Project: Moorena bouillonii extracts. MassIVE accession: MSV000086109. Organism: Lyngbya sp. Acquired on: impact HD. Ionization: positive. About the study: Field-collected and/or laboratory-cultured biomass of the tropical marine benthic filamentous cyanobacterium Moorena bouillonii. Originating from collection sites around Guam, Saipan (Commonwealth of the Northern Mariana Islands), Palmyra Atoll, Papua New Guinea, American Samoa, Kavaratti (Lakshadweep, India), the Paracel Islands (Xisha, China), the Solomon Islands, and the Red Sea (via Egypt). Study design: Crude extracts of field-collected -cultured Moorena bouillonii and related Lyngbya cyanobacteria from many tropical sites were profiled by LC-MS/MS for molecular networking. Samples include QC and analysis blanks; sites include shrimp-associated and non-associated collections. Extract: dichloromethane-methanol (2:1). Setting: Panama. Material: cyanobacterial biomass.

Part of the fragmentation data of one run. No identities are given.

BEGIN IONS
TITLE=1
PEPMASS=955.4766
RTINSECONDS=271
370.243 9
406.221 44
407.224 10
408.218 26
409.222 5
410.216 4
452.249 19
453.252 5
454.247 6
488.227 100
489.230 25
490.224 60
491.227 14
492.222 9
END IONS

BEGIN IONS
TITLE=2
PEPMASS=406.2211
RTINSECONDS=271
370.242 100
371.246 24
372.240 28
373.243 5
406.221 99
END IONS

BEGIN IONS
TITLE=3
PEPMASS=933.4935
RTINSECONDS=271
162.090 14
406.220 100
407.224 23
408.218 64
409.221 13
410.216 8
434.216 37
435.219 9
436.214 26
437.217 4
438.212 4
466.244 50
467.247 13
468.242 29
469.244 8
470.239 5
END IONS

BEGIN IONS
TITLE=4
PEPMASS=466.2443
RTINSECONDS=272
102.062 11
130.060 3
144.078 7
162.090 19
370.243 85
371.246 22
372.241 24
373.243 4
392.204 4
398.239 28
399.242 7
400.237 8
406.221 100
407.224 26
408.218 65
409.221 10
410.216 5
434.217 39
435.220 10
436.214 27
437.218 4
466.244 5
END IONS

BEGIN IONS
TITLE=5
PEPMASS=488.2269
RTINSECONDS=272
370.243 74
371.246 17
372.241 21
373.244 4
406.221 100
407.224 26
408.218 63
409.222 11
410.216 6
452.249 7
488.227 5
END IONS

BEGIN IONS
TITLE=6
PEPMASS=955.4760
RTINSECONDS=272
370.243 10
406.221 47
407.224 11
408.218 28
409.222 6
410.216 4
452.249 20
453.253 5
454.247 7
488.227 100
489.230 26
490.224 62
491.228 15
492.223 9
END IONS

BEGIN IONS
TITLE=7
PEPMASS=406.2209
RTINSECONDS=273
102.063 3
370.243 100
371.245 19
372.242 21
406.221 85
END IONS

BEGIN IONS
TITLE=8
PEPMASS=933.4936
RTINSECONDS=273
144.078 3
162.091 13
406.221 100
407.223 23
408.218 61
409.221 12
410.217 8
434.217 39
435.219 8
436.214 21
437.218 6
438.210 3
466.244 44
467.247 13
468.240 27
469.244 7
470.237 4
END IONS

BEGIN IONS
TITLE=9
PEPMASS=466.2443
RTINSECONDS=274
102.062 10
130.061 3
144.078 7
162.090 19
370.243 80
371.246 19
372.240 23
373.244 4
392.204 3
398.239 26
399.242 7
400.237 8
406.220 100
407.224 26
408.218 64
409.221 10
410.216 5
434.216 39
435.220 11
436.214 26
437.216 4
466.243 6
END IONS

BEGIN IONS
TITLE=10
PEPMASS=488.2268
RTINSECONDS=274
370.243 70
371.246 18
372.240 20
373.243 4
406.221 100
407.224 26
408.218 63
409.221 11
410.216 6
452.248 7
488.226 5
END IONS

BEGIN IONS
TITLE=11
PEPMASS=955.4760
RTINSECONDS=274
370.243 9
406.221 44
407.224 10
408.218 26
409.222 6
410.216 4
452.249 19
453.253 5
454.246 6
488.227 100
489.230 26
490.224 61
491.227 14
492.222 9
END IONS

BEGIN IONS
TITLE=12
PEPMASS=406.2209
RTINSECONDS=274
370.243 98
371.246 25
372.240 25
373.243 3
406.221 100
END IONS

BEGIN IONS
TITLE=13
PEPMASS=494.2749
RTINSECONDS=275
162.091 4
362.297 21
363.300 5
370.243 5
371.246 25
372.240 53
373.244 35
374.246 6
390.293 9
398.275 21
399.278 5
400.273 6
408.218 12
409.221 78
410.216 100
411.219 19
426.271 8
434.253 7
436.250 5
454.246 5
455.251 4
491.227 4
492.223 5
END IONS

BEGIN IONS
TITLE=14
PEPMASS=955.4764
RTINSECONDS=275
370.243 10
372.241 3
406.221 49
407.225 11
408.219 29
409.222 6
410.217 4
452.249 20
453.253 5
454.248 6
488.227 100
489.230 26
490.225 62
491.228 14
492.223 9
END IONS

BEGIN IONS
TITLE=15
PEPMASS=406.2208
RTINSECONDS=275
98.029 3
102.062 4
370.243 100
371.245 21
372.241 25
373.243 4
406.221 81
END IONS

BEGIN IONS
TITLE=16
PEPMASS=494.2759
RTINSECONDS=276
102.062 5
162.090 10
362.297 37
363.301 9
370.242 4
371.246 27
372.240 55
373.243 38
374.246 7
390.294 17
391.296 4
398.275 57
399.278 13
400.273 17
408.218 12
409.221 77
410.216 100
411.218 22
426.271 24
427.273 7
428.268 8
434.252 13
435.257 4
436.250 9
454.247 4
462.250 5
491.227 4
492.223 5
END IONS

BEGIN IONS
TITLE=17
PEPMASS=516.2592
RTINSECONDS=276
362.297 100
363.301 27
398.275 100
399.279 24
400.273 28
401.277 5
408.219 5
434.253 3
444.302 42
445.305 9
480.280 27
481.284 5
482.279 8
END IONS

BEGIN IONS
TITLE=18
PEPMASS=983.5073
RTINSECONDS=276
362.296 7
398.274 17
399.277 4
400.271 5
406.221 14
407.224 3
408.217 9
434.251 3
444.303 44
445.306 14
452.248 7
480.281 100
481.284 26
482.280 29
483.281 8
488.226 33
489.230 7
490.225 17
491.229 4
492.223 3
516.258 36
517.261 12
518.255 22
519.257 6
520.254 4
END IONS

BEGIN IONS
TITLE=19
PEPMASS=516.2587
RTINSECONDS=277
362.297 49
363.301 11
398.275 100
399.278 25
400.273 28
401.276 5
444.302 16
445.307 4
480.280 20
481.285 5
482.280 6
END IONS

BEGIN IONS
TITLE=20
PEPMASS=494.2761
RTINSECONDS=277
102.062 6
143.069 3
144.078 4
162.090 12
362.297 26
363.301 6
371.247 5
372.240 11
373.244 7
390.293 10
391.298 4
398.275 100
399.278 23
400.273 32
401.276 5
409.222 16
410.216 19
411.220 4
426.271 44
427.274 11
428.269 11
434.253 22
435.256 6
436.250 14
462.248 8
464.248 6
494.276 5
END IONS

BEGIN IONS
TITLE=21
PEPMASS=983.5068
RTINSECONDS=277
362.296 5
370.239 5
398.276 31
399.278 6
400.274 9
406.220 14
408.218 9
434.254 4
444.304 22
445.304 8
452.250 9
480.281 100
481.285 29
482.280 37
483.283 11
488.226 33
489.232 8
490.223 18
491.225 5
492.223 3
516.258 39
517.263 9
518.255 29
519.258 7
520.255 4
END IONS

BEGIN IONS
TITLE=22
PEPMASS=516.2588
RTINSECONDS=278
362.297 22
363.300 5
398.275 100
399.279 25
400.273 29
401.276 5
444.303 7
480.281 20
481.284 5
482.279 6
END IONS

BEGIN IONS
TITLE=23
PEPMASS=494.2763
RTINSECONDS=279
102.062 5
144.078 3
162.090 13
362.297 15
363.300 4
390.293 6
398.275 100
399.279 23
400.273 26
401.275 5
426.271 40
427.275 11
428.269 12
434.253 21
435.257 6
436.250 12
462.247 8
464.245 5
494.275 5
END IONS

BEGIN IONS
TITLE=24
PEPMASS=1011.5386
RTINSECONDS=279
398.276 21
399.279 6
400.273 5
444.303 10
445.308 3
480.281 100
481.285 27
482.280 31
483.282 8
516.258 39
517.262 10
518.257 25
519.258 6
520.255 3
END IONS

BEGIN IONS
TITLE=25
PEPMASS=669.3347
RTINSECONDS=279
83.017 10
109.072 6
147.089 11
181.005 42
189.011 12
227.027 9
241.048 5
245.080 6
283.098 23
283.249 5
313.109 48
314.111 13
325.260 8
339.163 8
353.187 6
369.173 100
370.175 26
383.196 6
480.281 7
507.367 7
557.204 50
558.207 9
613.270 92
614.271 31
615.275 9
669.333 88
END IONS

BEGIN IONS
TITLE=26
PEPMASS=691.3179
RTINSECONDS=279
398.278 14
400.275 4
441.211 3
444.305 3
480.278 13
482.280 4
516.251 2
581.255 3
691.315 100
END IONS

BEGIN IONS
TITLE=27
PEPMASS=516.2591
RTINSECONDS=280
362.297 18
363.301 4
398.275 100
399.279 26
400.273 28
401.276 5
444.303 5
480.281 20
481.284 5
482.278 6
END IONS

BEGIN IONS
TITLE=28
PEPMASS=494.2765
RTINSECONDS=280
102.062 5
143.070 3
144.077 4
162.090 14
362.297 13
390.293 5
398.275 100
399.278 23
400.273 29
401.275 5
426.271 40
427.274 10
428.269 11
434.253 18
435.257 4
436.252 12
458.301 3
462.249 7
464.247 5
494.275 3
END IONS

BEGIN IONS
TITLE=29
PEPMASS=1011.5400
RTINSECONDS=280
398.276 19
399.280 6
400.275 5
444.304 9
480.281 100
481.284 29
482.278 31
483.285 8
516.258 34
517.265 10
518.258 19
519.258 6
520.251 4
END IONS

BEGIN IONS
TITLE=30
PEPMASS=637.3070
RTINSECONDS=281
147.093 5
239.031 6
337.014 33
338.016 4
393.080 34
394.081 6
469.115 7
525.178 37
526.181 11
552.276 3
581.242 100
582.245 35
583.251 6
637.305 29
END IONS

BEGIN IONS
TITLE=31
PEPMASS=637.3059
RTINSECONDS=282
147.093 9
239.032 5
337.014 33
338.017 4
393.079 37
394.083 6
469.115 8
525.178 39
526.183 11
581.242 100
582.245 31
583.249 6
637.306 29
END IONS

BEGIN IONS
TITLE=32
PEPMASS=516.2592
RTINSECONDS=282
362.297 6
398.275 100
399.279 24
400.274 28
401.276 5
480.281 22
481.284 5
482.279 7
END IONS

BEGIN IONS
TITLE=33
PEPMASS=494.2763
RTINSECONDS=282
102.063 5
162.090 13
362.297 5
384.258 3
398.275 100
399.278 24
400.273 30
401.275 6
426.271 40
427.274 11
428.270 11
434.252 20
435.256 6
436.251 13
462.250 8
464.246 6
END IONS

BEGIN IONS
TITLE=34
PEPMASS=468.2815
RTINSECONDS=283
336.280 9
350.296 100
351.299 20
352.303 4
370.244 3
372.258 4
386.274 24
387.277 7
388.273 9
406.220 3
432.303 14
433.304 4
END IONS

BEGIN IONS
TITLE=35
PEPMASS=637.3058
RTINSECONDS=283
147.093 7
239.031 5
295.097 3
337.014 33
338.018 5
393.079 37
394.083 6
469.113 8
525.177 40
526.181 13
581.242 100
582.245 33
583.247 6
637.305 29
END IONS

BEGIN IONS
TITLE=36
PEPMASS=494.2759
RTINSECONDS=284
102.062 5
144.078 3
162.090 12
362.297 5
398.275 100
399.278 24
400.273 27
401.278 6
426.271 35
427.276 10
428.270 11
434.253 17
435.255 5
436.250 14
462.250 6
464.246 4
END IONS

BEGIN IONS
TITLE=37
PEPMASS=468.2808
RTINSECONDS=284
350.296 100
351.300 24
386.275 11
388.270 3
432.303 15
433.306 4
END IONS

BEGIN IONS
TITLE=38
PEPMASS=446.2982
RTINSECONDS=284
102.062 5
162.091 8
336.280 3
350.296 100
351.300 27
352.301 4
378.292 41
379.296 11
386.274 21
387.279 4
388.272 5
414.271 7
446.297 4
END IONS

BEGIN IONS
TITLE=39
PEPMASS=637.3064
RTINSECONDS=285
147.093 8
239.031 5
337.014 39
338.018 5
393.079 42
394.083 7
469.114 10
525.178 42
526.181 12
581.242 100
582.245 34
583.248 6
637.305 28
END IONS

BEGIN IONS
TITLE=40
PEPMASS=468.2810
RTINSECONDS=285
336.280 3
350.296 100
351.300 25
352.304 3
386.274 7
432.302 13
433.306 3
END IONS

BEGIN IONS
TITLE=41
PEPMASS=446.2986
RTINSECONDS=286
102.062 5
162.090 10
336.281 6
350.296 100
351.299 27
352.301 3
378.292 45
379.295 9
386.274 19
387.277 4
388.271 6
414.270 6
END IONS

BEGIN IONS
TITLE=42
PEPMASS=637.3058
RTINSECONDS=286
147.093 8
239.031 5
337.014 33
338.018 4
393.079 36
394.083 7
469.113 9
525.178 40
526.181 13
581.242 100
582.245 36
583.248 7
637.306 29
END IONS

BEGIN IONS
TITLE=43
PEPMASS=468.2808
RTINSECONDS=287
350.297 100
351.300 25
352.305 3
386.275 16
387.279 4
388.272 4
432.302 13
433.307 3
END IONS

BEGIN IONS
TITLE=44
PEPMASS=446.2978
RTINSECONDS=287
162.090 8
336.281 3
350.297 100
351.300 24
352.300 4
378.293 39
379.295 11
386.275 22
387.277 8
388.273 7
414.271 8
416.268 3
END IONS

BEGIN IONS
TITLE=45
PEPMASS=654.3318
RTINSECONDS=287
147.095 4
239.030 4
337.012 16
338.021 3
393.079 20
394.082 4
469.110 5
525.178 27
526.181 6
581.241 100
582.248 40
583.252 7
637.308 53
638.311 23
639.312 4
END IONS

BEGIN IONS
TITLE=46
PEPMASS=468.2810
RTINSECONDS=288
350.296 100
351.299 25
386.274 4
432.302 12
END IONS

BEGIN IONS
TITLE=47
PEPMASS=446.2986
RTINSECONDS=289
102.063 4
162.090 7
350.296 100
351.300 24
378.293 36
379.296 11
386.274 13
387.277 3
388.271 5
414.268 5
END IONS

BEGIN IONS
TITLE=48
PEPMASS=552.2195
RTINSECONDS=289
223.049 8
225.025 4
284.998 6
299.049 6
355.063 10
396.260 32
397.265 9
398.256 9
432.238 100
433.243 24
434.234 59
435.237 23
436.235 9
478.266 15
479.266 4
480.271 5
514.244 33
515.243 7
516.240 16
517.245 6
END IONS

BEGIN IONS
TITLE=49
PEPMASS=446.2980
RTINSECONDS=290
102.061 4
162.090 9
338.297 9
339.301 4
350.296 100
351.299 29
366.299 7
367.294 3
378.292 41
379.294 11
386.272 12
414.272 3
END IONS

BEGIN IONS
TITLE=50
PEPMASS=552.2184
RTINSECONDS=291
73.014 5
223.047 28
224.048 5
225.027 24
266.985 6
281.038 7
284.996 19
285.996 5
299.050 22
300.054 5
355.061 35
356.063 9
357.059 5
371.098 7
396.261 28
397.264 8
398.258 13
432.238 100
433.240 27
434.236 73
435.238 16
436.233 8
478.269 12
479.270 5
480.265 4
514.244 28
515.246 7
516.242 16
END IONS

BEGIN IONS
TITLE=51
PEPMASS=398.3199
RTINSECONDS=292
102.063 4
144.077 3
162.090 7
324.279 4
338.295 100
339.299 22
340.303 3
366.292 33
367.297 8
398.319 3
END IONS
